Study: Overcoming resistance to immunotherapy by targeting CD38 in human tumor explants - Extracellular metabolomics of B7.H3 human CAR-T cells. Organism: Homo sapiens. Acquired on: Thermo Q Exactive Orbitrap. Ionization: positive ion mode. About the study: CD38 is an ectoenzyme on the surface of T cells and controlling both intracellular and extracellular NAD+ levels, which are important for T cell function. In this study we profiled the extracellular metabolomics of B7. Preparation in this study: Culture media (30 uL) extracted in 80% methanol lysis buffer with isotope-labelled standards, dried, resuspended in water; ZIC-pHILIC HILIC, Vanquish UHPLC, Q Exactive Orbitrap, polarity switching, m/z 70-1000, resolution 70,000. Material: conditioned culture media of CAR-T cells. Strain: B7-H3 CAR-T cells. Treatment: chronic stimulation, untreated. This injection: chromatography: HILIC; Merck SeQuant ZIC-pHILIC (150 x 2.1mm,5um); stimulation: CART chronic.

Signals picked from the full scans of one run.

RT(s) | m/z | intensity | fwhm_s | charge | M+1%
177 | 134.081 | 7.6e6 | 8 | - | -
179 | 79.021 | 3.1e7 | 8 | 1 | 3
180 | 123.061 | 3.9e6 | 9 | - | -
181 | 79.021 | 4.1e7 | 9 | 1 | 2
181 | 243.098 | 9.3e6 | 15 | 1 | 12
183 | 123.055 | 7.7e8 | 12 | 1 | 7
183 | 124.052 | 5.6e6 | 9 | 1 | 7
184 | 97.040 | 3.4e6 | 5 | - | -
186 | 167.093 | 3.7e7 | 13 | 1 | 8
187 | 425.138 | 1.7e7 | 29 | 1 | 21
187 | 90.055 | 6.9e6 | 12 | 1 | 4
187 | 190.050 | 5.6e6 | 17 | 1 | 11
188 | 97.076 | 6.4e6 | 10 | 1 | 7
189 | 246.170 | 1.2e7 | 22 | 1 | 13
189 | 263.096 | 5.8e6 | 17 | 1 | 14
189 | 97.040 | 5.3e6 | 7 | 1 | 5
191 | 90.055 | 5.3e6 | 9 | - | -
192 | 355.063 | 1.6e8 | 14 | 1 | 21
192 | 120.066 | 2.1e7 | 15 | 1 | 5
192 | 192.087 | 1.5e7 | 12 | 1 | 9
192 | 160.061 | 8.8e6 | 31 | 1 | 7
192 | 212.103 | 5.3e6 | 22 | 1 | 10
192 | 79.021 | 4.2e6 | 9 | - | -
211 | 185.092 | 1.6e7 | 15 | 1 | 9
213 | 222.097 | 4.5e6 | 15 | 1 | 9
213 | 109.076 | 3.3e6 | 8 | - | -
215 | 242.114 | 3.3e6 | 31 | - | -
216 | 127.087 | 6.5e7 | 15 | 1 | 7
217 | 377.146 | 4.3e6 | 22 | - | -
218 | 170.081 | 3.6e8 | 6 | - | -
218 | 113.071 | 1.2e7 | 8 | 1 | 6
218 | 200.056 | 1.1e7 | 12 | 1 | 10
223 | 232.154 | 3.4e7 | 22 | 1 | 12
223 | 199.080 | 5.5e6 | 15 | 1 | 5
223 | 274.055 | 4.7e6 | 15 | 1 | 7
223 | 151.062 | 3.9e6 | 20 | - | -
224 | 170.081 | 5.3e8 | 6 | 1 | 9
224 | 152.071 | 7.6e7 | 16 | 1 | 8
224 | 134.060 | 1.1e7 | 17 | 1 | 11
224 | 347.141 | 8.2e6 | 12 | 1 | 18
224 | 196.078 | 4.2e6 | 17 | 1 | 12
226 | 170.075 | 3.6e6 | 17 | - | -
227 | 112.087 | 5.9e6 | 6 | 1 | 5
227 | 308.094 | 5.4e6 | 10 | 1 | 15
227 | 124.087 | 4.1e6 | 57 | - | -
227 | 124.076 | 3.7e6 | 16 | - | -
227 | 73.076 | 3.5e6 | 7 | - | -
227 | 137.082 | 3.3e6 | 5 | - | -
229 | 127.050 | 3.4e6 | 6 | - | -
230 | 168.066 | 2.5e7 | 14 | 1 | 9
230 | 150.055 | 1.5e7 | 14 | 1 | 7
230 | 83.060 | 5.3e6 | 41 | - | -
232 | 150.076 | 5.7e6 | 36 | 1 | 6
234 | 127.050 | 3.8e6 | 10 | - | -
241 | 335.106 | 1.4e8 | 35 | 1 | 18
241 | 172.061 | 7.2e7 | 8 | 1 | 8
244 | 154.050 | 3.6e6 | 19 | 1 | 9
245 | 172.061 | 7.2e7 | 10 | 1 | 8
246 | 112.051 | 3.9e6 | 7 | - | -
247 | 137.046 | 6.7e6 | 15 | 1 | 6
248 | 252.108 | 1.0e7 | 17 | - | -
248 | 251.077 | 5.6e6 | 15 | 1 | 10
251 | 112.051 | 5.7e6 | 5 | - | -
253 | 180.087 | 2.9e7 | 29 | - | -
261 | 375.098 | 2.4e7 | 59 | - | -
262 | 143.082 | 9.0e6 | 16 | 1 | 7
262 | 391.073 | 4.7e6 | 24 | 1 | 15
263 | 112.039 | 9.4e6 | 15 | 1 | 6
264 | 290.123 | 2.3e7 | 16 | 1 | 13
264 | 328.139 | 1.7e7 | 43 | 1 | 17
264 | 160.043 | 9.5e6 | 14 | - | -
264 | 376.102 | 4.4e6 | 28 | 1 | 13
264 | 242.100 | 4.4e6 | 14 | 1 | 11
266 | 220.118 | 7.2e7 | 17 | 1 | 10
266 | 310.129 | 1.1e7 | 52 | 1 | 14
266 | 705.226 | 4.4e6 | 14 | 1 | 38
267 | 410.120 | 5.6e6 | 15 | 1 | 20
268 | 117.085 | 5.9e6 | 3 | - | -
268 | 210.134 | 4.6e6 | 16 | 1 | 9
268 | 115.087 | 4.3e6 | 12 | 1 | 5
270 | 83.060 | 4.4e6 | 38 | - | -
270 | 114.062 | 4.2e6 | 5 | - | -
271 | 466.176 | 3.2e7 | 22 | 1 | 23
271 | 422.186 | 3.3e6 | 21 | - | -
272 | 166.073 | 5.5e6 | 18 | 1 | 7
272 | 157.097 | 3.9e6 | 11 | - | -
276 | 218.139 | 3.7e7 | 21 | 1 | 11
277 | 114.066 | 1.1e9 | 16 | 1 | 0
277 | 227.125 | 7.9e7 | 13 | 1 | 9
277 | 115.070 | 5.0e7 | 16 | 1 | 2
277 | 117.085 | 3.2e7 | 16 | 1 | 4
277 | 115.063 | 1.2e7 | 16 | - | -
277 | 136.048 | 4.8e6 | 16 | - | -
277 | 311.146 | 3.9e6 | 15 | 1 | 16
277 | 230.144 | 3.8e6 | 13 | - | -
281 | 114.071 | 8.4e6 | 11 | - | -
282 | 121.084 | 7.7e6 | 5 | - | -
282 | 129.105 | 4.2e6 | 5 | - | -
283 | 198.087 | 1.4e8 | 43 | 1 | 9
283 | 358.154 | 4.4e6 | 20 | 1 | 21
